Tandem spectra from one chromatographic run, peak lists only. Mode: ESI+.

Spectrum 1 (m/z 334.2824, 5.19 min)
strong (>30%): 149.064 334.283
medium (5-30%): 80.052 105.036
weak (<5%): 97.104 107.088 109.104 150.067

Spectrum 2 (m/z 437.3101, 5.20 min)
strong (>30%): 435.282
medium (5-30%): 139.054 204.180 267.214 276.203 339.236 418.340
weak (<5%): 97.103 125.099 141.070 144.084 147.121 205.183 227.133 268.216 321.228 417.273 434.336

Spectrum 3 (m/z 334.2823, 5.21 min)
strong (>30%): 334.283
medium (5-30%): 80.051 105.036 149.064
weak (<5%): 69.073 81.056 81.072 83.088 95.088 97.067 97.104 109.104 121.104 135.119 150.067 317.218

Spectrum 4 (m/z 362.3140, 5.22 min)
strong (>30%): 91.056 105.036 163.079 270.250 362.313
medium (5-30%): 105.070 106.039 109.104 133.105 147.119 164.081 209.064 271.252 360.294
weak (<5%): 143.087 145.103 180.106 346.239

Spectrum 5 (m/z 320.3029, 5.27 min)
strong (>30%): 320.303
medium (5-30%): 80.052
weak (<5%): 81.055 83.088 97.103 107.089 123.047 149.064

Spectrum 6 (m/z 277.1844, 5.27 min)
strong (>30%): 277.185
medium (5-30%): 79.055 81.071 91.057 93.071 95.087 107.089 121.103 131.090 133.105 147.119 161.140 187.033 205.047 206.120 224.131 229.081 233.138

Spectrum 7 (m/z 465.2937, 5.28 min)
strong (>30%): 463.205 463.277 463.311 465.293
medium (5-30%): 105.072 121.104 133.105 135.120 145.104 147.120 157.106 159.122 173.136 316.198 414.311 462.257 462.308 463.357

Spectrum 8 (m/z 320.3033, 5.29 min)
strong (>30%): 320.303
medium (5-30%): 80.051
weak (<5%): 69.073 81.055 83.088 97.105 123.047

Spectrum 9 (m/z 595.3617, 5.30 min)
strong (>30%): 180.107 303.178
medium (5-30%): 181.110 304.182 470.276 595.359
weak (<5%): 124.079 305.191 345.189 471.280 593.344

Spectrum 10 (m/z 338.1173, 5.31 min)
strong (>30%): 180.107 242.076 319.283
medium (5-30%): 109.104 120.083 121.105 124.080 181.112 206.053 224.067 240.060 320.286 335.226 335.279 336.204 336.232 336.282 338.117

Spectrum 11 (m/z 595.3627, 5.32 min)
strong (>30%): 180.107
medium (5-30%): 181.110 303.178 304.182 470.276
weak (<5%): 124.079 305.193 345.190 471.281 593.346 595.360

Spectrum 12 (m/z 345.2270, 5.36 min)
strong (>30%): 105.037 146.064 163.079 180.107 284.207 285.204 345.225
medium (5-30%): 91.057 147.060 184.080 205.065 206.055 206.074 219.083 224.067 240.239 242.076 286.205

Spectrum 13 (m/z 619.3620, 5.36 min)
strong (>30%): 202.090 315.176 327.177
medium (5-30%): 148.077 180.107 203.093 313.160 316.180 328.180 367.164 619.362
weak (<5%): 181.111 325.160 349.153 456.230 510.238 540.018 617.346

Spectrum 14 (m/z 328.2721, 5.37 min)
strong (>30%): 244.177 328.272
medium (5-30%): 105.035 123.047 132.084 149.064 176.111 180.107 190.128 200.148 202.126 216.145 242.075 245.182
weak (<5%): 146.103 160.116 188.111 228.182

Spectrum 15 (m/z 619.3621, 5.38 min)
strong (>30%): 202.090 315.177 327.177
medium (5-30%): 148.077 180.107 203.093 316.180 328.180 367.164 619.362
weak (<5%): 181.110 313.161 349.153 456.230 510.241 540.018 617.348

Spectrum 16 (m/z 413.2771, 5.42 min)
strong (>30%): 411.281 413.278
weak (<5%): 107.089 109.104 118.089 121.103 122.101 133.103 135.086 145.105 159.122 180.106 185.139 199.152 209.123 353.210 371.223 410.269

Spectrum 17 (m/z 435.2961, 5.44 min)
strong (>30%): 139.054 435.292
medium (5-30%): 121.043 136.066 137.050 140.058 141.130 417.286 433.233 433.267
weak (<5%): 109.104 121.105 133.105 145.104 159.123 161.137 418.290 432.308

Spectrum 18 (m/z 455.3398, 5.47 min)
strong (>30%): 455.339
medium (5-30%): 437.328 438.330
weak (<5%): 95.089 133.104 135.120 147.120 161.137 173.136 271.234 391.324 393.339 394.340 419.317 439.328 452.283 453.201 453.292

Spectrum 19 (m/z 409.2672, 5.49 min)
strong (>30%): 409.267
medium (5-30%): 114.094 407.251
weak (<5%): 93.074 95.088 107.088 109.104 119.088 121.104 131.121 133.104 135.120 269.144 353.209 371.225 389.231 406.345 407.352

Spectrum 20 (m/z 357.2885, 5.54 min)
strong (>30%): 93.072 105.037 105.074 107.089 119.089 121.105 133.105 135.120 145.106 147.121 149.138 161.138 163.081 201.170 215.185 261.193 357.289
medium (5-30%): 95.088

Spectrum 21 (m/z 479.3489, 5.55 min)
strong (>30%): 161.137 317.180 477.262 477.295
medium (5-30%): 95.087 107.090 119.088 121.104 131.089 133.106 135.085 135.120 145.106 149.101 151.080 175.118 476.322 479.351

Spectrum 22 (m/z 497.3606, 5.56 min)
strong (>30%): 95.088 107.088 109.104 119.090 121.105 131.089 133.090 133.102 145.106 147.122 149.100 159.120 161.136 221.161 381.327 494.333 495.301 495.336

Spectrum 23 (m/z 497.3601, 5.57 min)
strong (>30%): 89.063 93.072 95.087 107.089 109.104 121.105 131.090 133.091 135.121 145.106 149.100 159.121 161.137 203.150 221.160 381.327 494.329 495.311

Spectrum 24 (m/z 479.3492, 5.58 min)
strong (>30%): 317.183 477.256 477.297
medium (5-30%): 81.072 95.088 107.089 131.090 133.104 135.084 145.106 147.122 149.100 157.106 159.122 161.137 209.084 476.285 476.324

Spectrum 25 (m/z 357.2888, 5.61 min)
strong (>30%): 145.106 149.138 309.267 355.274
medium (5-30%): 107.089 109.104 133.106 147.121 159.122 161.138 163.082 199.154 201.170 213.171 227.187 245.160 310.271 337.264

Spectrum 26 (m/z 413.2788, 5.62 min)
strong (>30%): 413.279
weak (<5%): 145.106 147.121 161.136 215.186 309.268 311.274 337.259 355.274 356.278 357.283 392.259 392.762 393.262 401.266 401.767 402.268 411.234

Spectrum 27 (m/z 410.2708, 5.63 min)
strong (>30%): 145.106 309.268 355.274
medium (5-30%): 147.121 149.138 159.122 199.155 201.170 213.171 215.186 245.161 310.271 319.252 337.263 356.278 373.285 392.260 401.266

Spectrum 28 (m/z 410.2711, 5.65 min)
strong (>30%): 145.106 309.268 355.275
medium (5-30%): 147.122 149.138 159.122 161.138 199.154 201.171 213.171 215.186 245.162 310.271 337.263 356.278 373.286 392.260 401.265

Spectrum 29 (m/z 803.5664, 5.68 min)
strong (>30%): 411.263 412.267 413.279
medium (5-30%): 414.282
weak (<5%): 415.284 431.290

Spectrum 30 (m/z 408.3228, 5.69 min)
strong (>30%): 147.122 309.268 325.263 353.259 371.270
medium (5-30%): 145.106 159.123 161.138 199.155 213.172 245.162 307.252 326.267 335.247 337.262 355.273 372.273 373.283

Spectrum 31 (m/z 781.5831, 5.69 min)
strong (>30%): 309.268 325.263 355.274 371.270 372.273 373.285 391.295
medium (5-30%): 310.271 326.267 337.263 353.259 354.263 356.279 374.289 389.281 390.283 392.300 393.239

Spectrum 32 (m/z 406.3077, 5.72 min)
strong (>30%): 147.122 325.263 353.259 371.270
medium (5-30%): 145.106 159.122 161.138 165.132 197.138 199.154 211.154 213.172 243.147 307.252 326.266 335.248 354.263 372.273

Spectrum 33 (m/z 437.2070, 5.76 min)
strong (>30%): 121.043 435.291 437.207
medium (5-30%): 139.054 417.289 418.292
weak (<5%): 95.088 107.089 109.105 119.088 122.048 125.100 127.117 135.120 147.121 149.100 371.221 434.277

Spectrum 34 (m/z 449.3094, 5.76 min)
strong (>30%): 376.207 395.306 447.249 447.286
medium (5-30%): 109.106 119.089 133.070 133.106 135.122 145.105 147.121 159.123 161.137 197.139 325.260 363.318 371.269 413.316

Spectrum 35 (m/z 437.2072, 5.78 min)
strong (>30%): 437.207
medium (5-30%): 121.043 125.100 417.288 435.289
weak (<5%): 95.087 97.105 107.090 122.048 133.105 135.084 135.122 139.054 149.102 303.128 371.224 418.290 434.274

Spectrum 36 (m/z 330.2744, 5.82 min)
strong (>30%): 149.064
medium (5-30%): 81.073 93.073 95.089 105.036 109.105 119.089 121.103 133.106 135.122
weak (<5%): 105.073 107.088 131.089 147.120 150.067 155.114 247.215 277.229

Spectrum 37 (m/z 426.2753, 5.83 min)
strong (>30%): 149.101 285.251
medium (5-30%): 81.073 95.089 107.088 109.105 119.090 123.084 131.088 133.106 135.120 147.122 159.123 254.258 286.255 353.214 423.283 424.286

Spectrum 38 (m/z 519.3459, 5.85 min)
strong (>30%): 517.329 519.346
medium (5-30%): 516.347 516.382 517.395
weak (<5%): 95.088 107.089 147.122 151.081 161.138 253.152 261.155 281.184 475.322 499.319 500.325 501.317 503.349

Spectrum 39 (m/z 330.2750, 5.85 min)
strong (>30%): 105.037 149.065
medium (5-30%): 81.073 93.074 95.088 107.088 109.104 123.121 133.106 135.122 139.115 147.122 149.138 150.069 247.091
weak (<5%): 79.057 121.106 131.088

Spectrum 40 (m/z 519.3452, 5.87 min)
strong (>30%): 517.331 519.345
medium (5-30%): 516.320 516.354 517.395
weak (<5%): 107.088 109.104 133.105 135.122 145.107 161.137 261.157 279.168 281.181 319.205 475.326 499.310 501.334

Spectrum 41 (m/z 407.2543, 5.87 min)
strong (>30%): 405.238 405.275 407.252
medium (5-30%): 105.073 107.089 112.080 119.087 121.106 127.080 133.106 135.120 145.107 147.119 151.118 189.169 209.086 353.258 405.334

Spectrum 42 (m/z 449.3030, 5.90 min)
strong (>30%): 447.288 449.301
medium (5-30%): 95.088 107.090 121.105 133.108 135.083 135.121 137.067 145.106 147.122 149.137 151.080 159.124 177.096 183.123 431.292 446.332

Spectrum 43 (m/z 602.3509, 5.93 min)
strong (>30%): 188.099 299.268 518.305
medium (5-30%): 122.065 140.076 152.076 170.087 206.109 220.044 294.084 300.272 337.120 365.150 500.292 519.310 599.337 599.374 600.427

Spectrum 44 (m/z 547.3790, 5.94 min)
strong (>30%): 337.117 545.364 547.382
medium (5-30%): 180.108 233.087 338.119 544.351
weak (<5%): 107.089 125.100 136.116 149.064 259.188 426.291 527.351 529.364 530.374 531.365 544.411

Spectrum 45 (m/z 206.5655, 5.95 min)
strong (>30%): 105.038 179.009 197.019
medium (5-30%): 77.041 95.053 106.040 117.004 160.997
weak (<5%): 56.967 81.037 93.007 147.990 150.988 166.002 168.998 180.010 198.027 199.053

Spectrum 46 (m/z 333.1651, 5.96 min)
strong (>30%): 105.037 149.065
medium (5-30%): 150.069 215.031
weak (<5%): 106.041 179.008 197.020

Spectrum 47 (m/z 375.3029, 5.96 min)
strong (>30%): 149.065
medium (5-30%): 105.037 150.069

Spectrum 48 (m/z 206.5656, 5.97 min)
strong (>30%): 105.039 160.998 179.010 197.021
medium (5-30%): 77.040 95.054 106.042 117.004 166.000 198.027 202.025
weak (<5%): 84.964 147.992 181.038

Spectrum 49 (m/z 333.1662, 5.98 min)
strong (>30%): 105.038 149.066
medium (5-30%): 150.069 215.031
weak (<5%): 106.041 179.010 197.021

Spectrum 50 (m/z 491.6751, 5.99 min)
strong (>30%): 105.038 149.066 334.110 475.125
medium (5-30%): 150.069 197.020 215.031 267.065 285.076 335.113 371.095 389.106 476.128
weak (<5%): 106.041 179.009 336.107 345.078 372.098

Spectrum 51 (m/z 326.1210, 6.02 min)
strong (>30%): 105.038 149.066
medium (5-30%): 106.041 150.070 181.043 199.054 225.071
weak (<5%): 77.041 95.053 163.031 200.057 201.051 207.058 269.101 303.084 307.203 311.091

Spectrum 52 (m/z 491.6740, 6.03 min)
strong (>30%): 105.037 149.066 334.110 475.125
medium (5-30%): 150.069 197.020 215.031 267.065 285.076 335.113 371.094 389.106 476.128
weak (<5%): 106.041 179.009 273.089 345.078 372.097

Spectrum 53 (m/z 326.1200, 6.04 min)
strong (>30%): 105.038 149.066
medium (5-30%): 95.053 95.090 106.041 150.071 199.052 215.032 225.072 226.226 303.088
weak (<5%): 77.041 181.041 197.022 200.056 201.052 207.060 251.087

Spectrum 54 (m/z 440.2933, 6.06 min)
strong (>30%): 299.269
medium (5-30%): 155.016 268.274 300.273 355.229 373.240 391.250
weak (<5%): 81.073 95.089 98.988 107.089 121.106 123.121 137.139 149.064 180.108 269.279 374.241

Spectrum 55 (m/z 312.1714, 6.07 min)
strong (>30%): 105.038 149.066 169.071
medium (5-30%): 131.054 141.075 197.067 199.083 227.079
weak (<5%): 103.059 112.080 142.078 150.068 161.066 170.075 228.081

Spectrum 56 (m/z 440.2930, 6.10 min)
strong (>30%): 299.269 373.240
medium (5-30%): 109.106 155.015 268.273 300.272 355.227 374.244 391.251
weak (<5%): 81.073 95.088 98.988 133.107 135.124 149.102 180.109 337.218 437.292

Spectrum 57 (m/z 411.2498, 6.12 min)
strong (>30%): 411.249
medium (5-30%): 81.074 95.088 107.090 109.105 119.090 127.081 133.105 135.122 137.065 145.107 147.121 149.103 285.194 353.183 373.238 409.270 409.358

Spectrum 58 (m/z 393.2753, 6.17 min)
strong (>30%): 373.241 393.275
medium (5-30%): 109.105 149.065 169.108 247.096 285.196 337.220 355.229 390.312 391.213 391.258 391.304
weak (<5%): 107.091 109.068 125.100 145.106 353.189

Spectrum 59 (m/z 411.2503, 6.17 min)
strong (>30%): 84.084 130.092 147.121 355.230 373.241 409.358 411.250
medium (5-30%): 81.074 93.072 95.090 107.090 109.068 131.090 133.104 135.085 149.137 391.251 409.268

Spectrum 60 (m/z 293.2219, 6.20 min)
strong (>30%): 95.053 151.118
medium (5-30%): 81.037 81.073 95.091 107.090 109.105 119.090 121.068 121.107 133.105 149.102 152.120 163.119 165.134 223.142 278.218 293.220

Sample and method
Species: Homo sapiens
Instrument: impact
This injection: material: Urine; method: C18 RP-UHPLC, positive mode, Bruker Maxis Impact
Project: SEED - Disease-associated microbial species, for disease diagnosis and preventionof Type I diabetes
